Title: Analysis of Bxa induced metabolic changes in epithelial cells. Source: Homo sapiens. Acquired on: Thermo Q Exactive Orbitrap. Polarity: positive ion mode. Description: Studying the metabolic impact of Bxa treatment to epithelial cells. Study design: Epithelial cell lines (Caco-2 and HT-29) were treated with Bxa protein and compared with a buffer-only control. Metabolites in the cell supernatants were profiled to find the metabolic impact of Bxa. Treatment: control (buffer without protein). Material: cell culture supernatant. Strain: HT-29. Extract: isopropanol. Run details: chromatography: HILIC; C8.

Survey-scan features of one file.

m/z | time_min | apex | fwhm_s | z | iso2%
211.189 | 3.52 | 1.2e5 | 6 | - | -
252.081 | 3.52 | 3.7e4 | 20 | - | -
158.081 | 3.53 | 2.3e4 | 15 | - | -
192.052 | 3.53 | 1.5e5 | 3 | - | -
208.099 | 3.55 | 2.3e4 | 10 | - | -
549.508 | 3.55 | 2.2e4 | 23 | - | -
114.091 | 3.57 | 1.4e5 | 5 | - | -
124.052 | 3.60 | 8.0e4 | 14 | - | -
285.083 | 3.60 | 6.9e4 | 22 | 1 | -
80.049 | 3.60 | 5.6e4 | 13 | - | -
192.052 | 3.63 | 1.3e5 | 3 | - | -
153.041 | 3.65 | 1.6e5 | 18 | - | -
192.052 | 3.67 | 1.4e5 | 3 | - | -
123.052 | 3.67 | 5.4e4 | 1 | - | -
181.038 | 3.67 | 7.9e4 | 54 | - | -
173.078 | 3.68 | 6.8e4 | 3 | - | -
192.052 | 3.70 | 1.3e5 | 3 | - | -
296.115 | 3.72 | 7.1e4 | 23 | 1 | -
152.100 | 3.73 | 2.9e4 | 16 | - | -
173.078 | 3.74 | 9.6e4 | 3 | - | -
89.060 | 3.75 | 5.4e4 | 7 | - | -
192.052 | 3.76 | 1.3e5 | 2 | - | -
173.078 | 3.76 | 9.1e4 | 10 | - | -
89.060 | 3.77 | 5.6e4 | 5 | - | -
209.138 | 3.78 | 9.9e4 | 19 | 1 | -
313.105 | 3.78 | 4.5e4 | 20 | - | -
163.133 | 3.78 | 7.8e4 | 36 | - | -
168.123 | 3.78 | 6.4e4 | 16 | - | -
92.037 | 3.79 | 3.2e4 | 96 | - | -
133.086 | 3.79 | 2.7e4 | 15 | - | -
231.120 | 3.81 | 1.9e4 | 17 | - | -
173.079 | 3.82 | 7.9e4 | 2 | - | -
355.064 | 3.83 | 3.7e4 | 3 | 1 | -
192.052 | 3.87 | 1.1e5 | 11 | - | -
121.040 | 3.88 | 1.5e5 | 3 | - | -
603.067 | 3.88 | 4.2e4 | 38 | - | -
139.050 | 3.88 | 1.3e5 | 3 | - | -
660.064 | 3.88 | 4.7e4 | 41 | - | -
146.060 | 3.90 | 3.7e4 | 10 | - | -
121.040 | 3.91 | 1.7e5 | 8 | 1 | -
139.050 | 3.91 | 1.6e5 | 1 | - | -
669.205 | 3.91 | 2.5e4 | 5 | 1 | -
687.216 | 3.91 | 1.4e5 | 6 | 1 | 5
450.322 | 3.91 | 7.2e4 | 14 | 1 | -
662.061 | 3.91 | 3.7e4 | 39 | - | -
432.311 | 3.92 | 8.8e4 | 13 | - | -
496.421 | 3.92 | 4.2e4 | 82 | - | -
420.551 | 3.92 | 2.8e4 | 34 | - | -
139.050 | 3.92 | 1.5e5 | 7 | 1 | -
414.301 | 3.95 | 5.9e4 | 13 | - | -
483.409 | 3.96 | 3.1e4 | 43 | - | -
658.067 | 3.96 | 4.4e4 | 40 | - | -
397.045 | 3.96 | 2.6e4 | 40 | - | -
468.390 | 3.97 | 5.6e4 | 47 | - | -
433.315 | 3.97 | 2.7e4 | 13 | - | -
605.064 | 4.00 | 7.2e4 | 40 | - | -
472.556 | 4.01 | 3.2e4 | 38 | - | -
530.176 | 4.01 | 2.8e4 | 32 | - | -
471.557 | 4.01 | 2.5e4 | 30 | - | -
392.052 | 4.01 | 3.0e4 | 36 | - | -
391.054 | 4.02 | 1.6e5 | 45 | - | -
656.070 | 4.02 | 2.7e4 | 41 | - | -
355.113 | 4.02 | 2.3e4 | 27 | - | -
158.081 | 4.03 | 6.8e4 | 5 | - | -
607.061 | 4.04 | 7.1e4 | 41 | - | -
417.556 | 4.04 | 3.2e4 | 33 | - | -
395.048 | 4.05 | 7.9e4 | 41 | - | -
664.058 | 4.05 | 2.2e4 | 39 | - | -
158.081 | 4.06 | 7.5e4 | 5 | - | -
609.058 | 4.06 | 4.4e4 | 40 | - | -
246.080 | 4.06 | 3.5e4 | 15 | - | -
192.052 | 4.06 | 8.8e4 | 12 | - | -
155.045 | 4.06 | 2.8e4 | 14 | - | -
209.056 | 4.07 | 1.1e5 | 15 | - | -
482.406 | 4.08 | 1.0e5 | 84 | - | -
544.175 | 4.08 | 6.3e4 | 28 | 1 | -
369.112 | 4.08 | 4.4e4 | 28 | - | -
179.045 | 4.08 | 2.5e4 | 14 | - | -
302.071 | 4.09 | 4.9e4 | 24 | - | -
545.207 | 4.09 | 2.5e4 | 31 | - | -
527.435 | 4.11 | 3.5e4 | 35 | 1 | -
163.133 | 4.12 | 7.4e4 | 3 | - | -
394.049 | 4.12 | 2.2e4 | 33 | - | -
716.062 | 4.13 | 7.4e4 | 66 | - | -
540.448 | 4.13 | 4.7e4 | 39 | - | -
418.554 | 4.13 | 4.0e4 | 37 | - | -
386.147 | 4.13 | 3.0e4 | 22 | - | -
495.064 | 4.13 | 5.3e4 | 47 | - | -
419.553 | 4.13 | 3.5e4 | 36 | - | -
604.066 | 4.13 | 2.2e4 | 22 | - | -
503.052 | 4.14 | 6.6e4 | 46 | - | -
442.060 | 4.14 | 6.6e4 | 59 | - | -
499.058 | 4.14 | 1.9e5 | 87 | - | -
89.060 | 4.14 | 3.7e4 | 14 | - | -
217.105 | 4.15 | 1.5e5 | 13 | 1 | -
512.416 | 4.15 | 6.3e4 | 36 | 1 | -
133.086 | 4.15 | 4.8e4 | 12 | - | -
166.097 | 4.15 | 2.5e4 | 49 | - | -
570.458 | 4.15 | 8.8e4 | 30 | - | -
389.057 | 4.16 | 7.0e4 | 46 | - | -
710.071 | 4.16 | 5.3e4 | 61 | - | -
450.048 | 4.16 | 5.1e4 | 55 | - | -
584.474 | 4.16 | 3.2e4 | 30 | - | -
526.432 | 4.17 | 1.2e5 | 36 | - | -
473.554 | 4.17 | 2.7e4 | 35 | - | -
177.112 | 4.18 | 2.9e4 | 13 | - | -
723.053 | 4.19 | 2.1e4 | 45 | - | -
363.554 | 4.19 | 2.6e4 | 38 | - | -
367.548 | 4.20 | 3.1e4 | 29 | - | -
212.149 | 4.21 | 2.6e4 | 13 | - | -
114.037 | 4.22 | 3.4e4 | 3 | - | -
289.101 | 4.22 | 2.3e4 | 3 | 1 | -
380.164 | 4.22 | 4.4e4 | 3 | 1 | -
172.956 | 4.22 | 3.0e4 | 3 | - | -
89.507 | 4.22 | 2.3e4 | 2 | - | -
349.086 | 4.23 | 4.1e4 | 4 | 1 | -
571.462 | 4.23 | 3.2e4 | 24 | - | -
357.088 | 4.23 | 2.0e4 | 4 | - | -
444.057 | 4.25 | 1.9e5 | 63 | - | -
707.076 | 4.25 | 1.3e5 | 106 | - | -
79.451 | 4.25 | 2.6e4 | 57 | - | -
289.041 | 4.25 | 1.1e5 | 53 | - | -
721.056 | 4.25 | 7.5e4 | 105 | - | -
71.037 | 4.25 | 3.1e4 | 40 | - | -
290.003 | 4.25 | 1.9e4 | 49 | - | -
554.058 | 4.26 | 1.9e5 | 51 | 1 | 36
393.051 | 4.26 | 1.7e5 | 44 | - | -
550.064 | 4.26 | 9.8e4 | 45 | - | -
365.551 | 4.26 | 5.2e4 | 39 | - | -
557.053 | 4.26 | 2.3e4 | 40 | - | -
79.230 | 4.26 | 2.3e4 | 106 | - | -
79.008 | 4.26 | 2.0e4 | 106 | - | -
501.055 | 4.26 | 1.4e5 | 46 | - | -
448.051 | 4.26 | 1.3e5 | 64 | - | -
445.056 | 4.26 | 4.5e4 | 52 | - | -
505.049 | 4.26 | 2.3e4 | 43 | - | -
553.059 | 4.27 | 1.7e5 | 55 | - | -
497.061 | 4.27 | 1.5e5 | 53 | - | -
551.062 | 4.27 | 1.3e5 | 50 | - | -
123.055 | 4.27 | 1.0e5 | 8 | - | -
606.063 | 4.27 | 3.6e4 | 18 | - | -
79.229 | 4.27 | 3.4e4 | 105 | - | -
79.008 | 4.27 | 2.8e4 | 68 | - | -
608.060 | 4.27 | 2.8e4 | 4 | - | -
169.036 | 4.27 | 1.8e5 | 14 | - | -
344.042 | 4.27 | 5.5e4 | 66 | - | -
549.065 | 4.27 | 2.7e4 | 35 | - | -
364.552 | 4.29 | 4.4e4 | 37 | - | -
313.546 | 4.29 | 2.2e4 | 25 | - | -
291.038 | 4.29 | 2.0e4 | 45 | - | -
158.027 | 4.29 | 7.3e4 | 24 | - | -
366.549 | 4.29 | 4.8e4 | 43 | - | -
296.135 | 4.31 | 3.7e4 | 9 | 1 | -
615.488 | 4.31 | 2.2e4 | 25 | 1 | -
556.442 | 4.31 | 5.6e4 | 29 | - | -
153.041 | 4.31 | 4.9e4 | 10 | - | -
337.052 | 4.32 | 4.8e4 | 37 | - | -
628.500 | 4.32 | 2.5e4 | 26 | - | -
402.107 | 4.32 | 2.0e4 | 8 | - | -
339.049 | 4.33 | 8.7e4 | 43 | - | -
100.076 | 4.33 | 5.4e4 | 7 | - | -
353.048 | 4.33 | 3.6e4 | 29 | - | -
310.550 | 4.33 | 1.9e4 | 43 | - | -
447.053 | 4.33 | 4.1e4 | 46 | - | -
88.064 | 4.33 | 2.9e4 | 44 | - | -
614.484 | 4.34 | 6.2e4 | 30 | - | -
600.469 | 4.34 | 4.1e4 | 40 | - | -
353.117 | 4.35 | 6.2e4 | 6 | 1 | -
687.216 | 4.35 | 4.7e4 | 4 | - | -
544.175 | 4.35 | 2.8e4 | 7 | 1 | -
181.038 | 4.35 | 1.2e5 | 32 | - | -
288.280 | 4.35 | 2.2e4 | 7 | - | -
325.112 | 4.36 | 2.3e4 | 5 | - | -
573.238 | 4.36 | 1.9e4 | 6 | 1 | -
243.098 | 4.37 | 2.7e4 | 10 | - | -
530.176 | 4.37 | 2.3e4 | 6 | 1 | -
234.041 | 4.37 | 4.3e4 | 48 | - | -
172.956 | 4.38 | 2.3e4 | 2 | - | -
232.044 | 4.38 | 9.5e4 | 50 | - | -
288.299 | 4.39 | 2.3e4 | 9 | - | -
181.038 | 4.39 | 1.2e5 | 2 | - | -
309.110 | 4.39 | 3.2e4 | 3 | - | -
198.185 | 4.40 | 2.0e5 | 3 | - | -
230.047 | 4.41 | 7.5e4 | 47 | - | -
196.067 | 4.41 | 3.7e4 | 20 | - | -
312.547 | 4.42 | 3.1e4 | 44 | - | -
323.094 | 4.42 | 2.9e4 | 5 | - | -
89.507 | 4.43 | 2.9e4 | 2 | - | -
288.300 | 4.43 | 2.5e4 | 5 | - | -
323.117 | 4.43 | 4.0e4 | 7 | - | -
91.055 | 4.43 | 2.0e4 | 2 | - | -
325.113 | 4.44 | 7.2e4 | 4 | - | -
309.135 | 4.45 | 1.6e5 | 3 | - | -
323.094 | 4.45 | 4.9e4 | 3 | - | -
288.280 | 4.45 | 3.1e4 | 8 | - | -
310.119 | 4.46 | 3.4e4 | 4 | - | -
309.137 | 4.47 | 1.5e5 | 9 | - | -
263.121 | 4.47 | 6.9e4 | 14 | - | -
309.146 | 4.47 | 3.9e4 | 6 | - | -
399.023 | 4.47 | 3.0e4 | 7 | - | -
